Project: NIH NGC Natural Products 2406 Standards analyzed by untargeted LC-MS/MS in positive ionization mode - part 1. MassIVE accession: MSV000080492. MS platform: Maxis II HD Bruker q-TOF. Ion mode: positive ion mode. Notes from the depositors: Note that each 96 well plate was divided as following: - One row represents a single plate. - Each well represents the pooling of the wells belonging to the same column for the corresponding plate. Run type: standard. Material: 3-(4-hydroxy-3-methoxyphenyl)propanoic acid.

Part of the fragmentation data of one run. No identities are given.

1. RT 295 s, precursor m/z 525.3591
M/Z           I(rel) (%)
---------------------------
525.3572      100.00
275.1631      10.17
276.1696      4.39
502.4893      3.20
163.1102      1.68
422.1112      1.60
105.0688      1.53
444.7785      1.53
123.0874      1.44
157.0134      1.41
121.0977      1.38
273.1857      1.36
123.1168      1.29
94.9909       1.28
163.1566      1.24
149.1372      1.18
131.0830      1.17
377.3224      1.17
466.8259      1.13
137.0931      1.09
343.2829      1.09
133.1032      0.91

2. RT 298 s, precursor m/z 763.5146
M/Z           I(rel) (%)
---------------------------
511.3394      100.00
763.5060      68.13
275.1638      35.98
512.3432      22.79
510.3270      13.77
276.1629      9.21
509.3251      7.11
511.2821      5.02

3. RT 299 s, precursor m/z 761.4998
M/Z           I(rel) (%)
---------------------------
761.4978      100.00
509.3284      20.13
511.3369      7.78
275.1634      5.64
510.3252      5.50
509.2484      1.03
235.1709      0.93

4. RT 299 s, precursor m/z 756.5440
M/Z           I(rel) (%)
---------------------------
233.1550      100.00
133.1017      69.04
193.1237      64.99
235.1706      63.77
175.1111      41.16
121.1017      35.79
217.1590      28.37
147.1178      25.68
215.1484      21.69
119.0867      21.39
234.1546      18.64
163.1130      18.51
251.1653      16.19
157.1023      16.05
173.1325      15.58
109.0658      15.50
135.1183      13.85
756.5481      13.40
253.1871      10.42
175.1473      10.38
179.1034      10.31
109.1015      10.29

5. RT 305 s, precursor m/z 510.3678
M/Z           I(rel) (%)
---------------------------
510.3625      100.00
275.1623      39.79
276.1672      11.87
105.0694      3.14
107.0901      3.02
147.1181      2.29
133.1070      1.87
119.0609      1.86
277.1704      1.84

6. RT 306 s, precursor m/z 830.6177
M/Z           I(rel) (%)
---------------------------
309.2432      100.00
277.2165      34.01
310.2462      15.89
235.1696      10.54
109.0654      10.03
177.1284      7.01
167.1443      6.19
217.1596      5.91
121.1019      5.13
529.3836      4.90
147.1172      4.61
107.0862      4.54
175.1488      4.52
119.0869      4.33
109.1023      4.20

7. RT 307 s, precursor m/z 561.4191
M/Z           I(rel) (%)
---------------------------
309.2429      100.00
277.2170      29.69
167.1443      14.27
217.1582      12.34
107.0860      11.21
310.2495      10.06
97.0650       9.70
111.0808      9.43
133.1013      8.54
95.0848       7.41
159.1165      6.79
239.1647      6.62
81.0693       5.93
177.1279      5.68
153.1281      5.61
93.0697       5.40
207.1375      5.01
105.0721      4.97
511.3790      4.66
137.0971      4.26
143.0860      4.26
109.1011      4.14

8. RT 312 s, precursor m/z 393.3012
M/Z           I(rel) (%)
---------------------------
393.2994      100.00
312.3269      12.29
281.1729      11.02
340.9716      10.83
149.0257      9.91
201.0473      9.41
101.0420      6.78
207.0186      5.94
300.3703      4.74

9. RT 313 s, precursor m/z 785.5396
M/Z           I(rel) (%)
---------------------------
785.5311      100.00
533.3587      16.09
275.1624      8.79
534.3640      5.46
341.2077      2.36
135.1161      1.79
119.0860      1.19
107.0898      1.00
93.0690       0.92
109.1030      0.91
105.0696      0.88
276.1620      0.85
535.3672      0.85
159.1160      0.71
342.2181      0.70
133.1002      0.70

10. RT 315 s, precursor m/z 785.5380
M/Z           I(rel) (%)
---------------------------
785.5333      100.00
533.3618      18.36
275.1628      13.68
159.1197      5.71
534.3567      4.85
535.3745      4.39
107.0839      3.88
135.1168      3.39
108.0903      2.84
133.0995      2.57
341.2119      1.83
266.1418      1.80
685.4396      1.76
342.2135      1.68
533.3108      1.60
165.0915      1.59
119.0846      1.50
783.2083      1.46
95.0847       1.37
160.1225      1.31
276.3308      1.31
357.3175      1.26

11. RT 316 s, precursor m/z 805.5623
M/Z           I(rel) (%)
---------------------------
805.5607      100.00
275.1675      25.90
554.3917      11.58
553.3686      11.42
552.3726      8.12
555.4094      4.95
511.3330      4.61
276.1636      4.40
135.1219      4.35
564.4130      4.28
105.0764      4.16
203.1105      4.08
189.1625      3.46
353.1079      3.31
317.2039      3.27
205.0522      2.96
95.0848       2.95
177.0884      2.85
553.2896      2.85
246.1865      2.83
107.0849      2.55
164.1558      2.45

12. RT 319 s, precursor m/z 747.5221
M/Z           I(rel) (%)
---------------------------
747.5166      100.00
511.3427      19.08
275.1614      16.38
495.3458      16.32
496.3473      5.03
512.3459      4.82
259.1678      1.67
276.1665      1.30
139.1088      1.26
121.1098      1.01
512.2869      0.98
93.0741       0.93
678.8411      0.89
411.2604      0.85
109.0659      0.79
275.1263      0.79

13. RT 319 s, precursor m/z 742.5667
M/Z           I(rel) (%)
---------------------------
123.1180      100.00
235.1694      85.45
121.1016      81.54
237.1874      67.82
135.1170      39.28
181.1259      36.82
253.1787      36.23
107.0871      33.94
119.0851      33.64
177.1730      30.86
219.1721      27.56
159.1202      25.00
149.0970      23.78
175.1358      18.30
101.0598      18.18
153.0883      17.03
177.1252      16.39
199.1481      15.08
99.0468       15.03
179.1087      13.04
127.0732      12.90
137.1345      12.57

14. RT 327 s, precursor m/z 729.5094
M/Z           I(rel) (%)
---------------------------
729.5046      100.00
275.1618      38.65
477.3299      18.25
276.1646      7.39
478.3355      6.27
277.1639      1.97
119.0849      1.59

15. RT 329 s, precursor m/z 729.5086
M/Z           I(rel) (%)
---------------------------
729.5043      100.00
275.1623      43.85
477.3353      27.37
276.1648      5.89
478.3464      5.53
133.1042      3.95
479.3407      3.34
123.1201      2.48
203.1788      2.12

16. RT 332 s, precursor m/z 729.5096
M/Z           I(rel) (%)
---------------------------
729.5068      100.00
275.1620      51.22
477.3352      38.65
478.3404      10.90
276.1669      6.02
479.3433      2.66

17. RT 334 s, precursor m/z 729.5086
M/Z           I(rel) (%)
---------------------------
729.5054      100.00
275.1632      25.93
477.3334      21.77
276.1644      6.52
478.3412      4.56
479.3517      1.85
629.4291      1.08
662.4684      1.07

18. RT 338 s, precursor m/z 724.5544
M/Z           I(rel) (%)
---------------------------
203.1804      100.00
147.1170      38.60
235.1701      26.17
161.1349      21.69
109.1021      15.66
204.1831      13.18
119.0874      12.27
95.0870       11.78
133.1045      10.96
217.1601      10.82
724.5468      10.02
93.0707       9.84
121.1030      9.15
175.1492      8.76
105.0717      8.46
135.1175      8.23
177.1256      7.60
123.1159      7.46
137.0994      7.31
107.0868      7.03
159.1191      6.27
199.1499      5.79

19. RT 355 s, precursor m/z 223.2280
M/Z           I(rel) (%)
---------------------------
150.1369      100.00
206.2014      24.46
149.1346      17.48
79.0586       17.35
124.1193      16.86
92.0604       16.00
93.0695       13.33
136.1158      11.72
107.0857      11.48
108.0888      11.00
122.1055      8.77
223.2289      8.60
164.1569      8.57
149.1132      8.40
84.0906       8.02
83.9286       7.57
81.0723       7.09
106.9630      7.03
106.0750      6.30
105.0675      6.03
78.0440       5.89
91.0568       5.83

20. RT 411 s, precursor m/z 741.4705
M/Z           I(rel) (%)
---------------------------
663.4565      100.00
495.2694      71.68
607.3951      63.43
551.3317      40.60
439.2059      38.06
664.4589      28.12
383.1444      24.37
496.2730      22.03
608.3988      16.67
327.0843      16.54
440.2144      16.49
552.3366      12.52
384.1462      7.53
665.4630      6.63
328.0878      4.05

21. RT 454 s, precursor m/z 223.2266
M/Z           I(rel) (%)
---------------------------
150.1373      100.00
149.1336      55.03
105.0715      37.84
136.1215      35.84
105.0444      30.91
108.0878      19.67
223.2271      19.01
93.0703       17.57
82.0739       15.56
79.0570       15.52
122.1044      13.79
133.1021      11.63
81.0689       11.47
133.0763      11.47
110.1048      10.80
205.8199      10.58
95.0678       10.30
91.0549       10.14
121.1048      9.31
106.0568      7.92
119.0551      7.53
120.0880      7.53

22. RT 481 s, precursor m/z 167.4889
M/Z           I(rel) (%)
---------------------------
100.0011      100.00
102.0003      33.20
108.0160      23.38
90.9965       22.34
102.9736      20.23
137.9312      19.95
100.9912      19.85
102.9879      16.98
152.9288      15.20
70.0017       13.45
84.9575       13.02
88.0083       11.85
146.9852      11.19
90.9582       10.44
156.9493      10.11
138.9185      9.97
103.9042      9.92
112.0133      8.80
137.9837      8.80
89.9633       8.33
151.9926      8.00
123.9593      7.76

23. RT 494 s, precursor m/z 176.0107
M/Z           I(rel) (%)
---------------------------
95.0100       100.00
86.0049       35.28
104.0149      29.39
125.0125      13.90
116.0055      11.42
146.0099      4.71
107.0022      4.48
118.9459      4.37
72.9921       4.29
86.9926       4.23
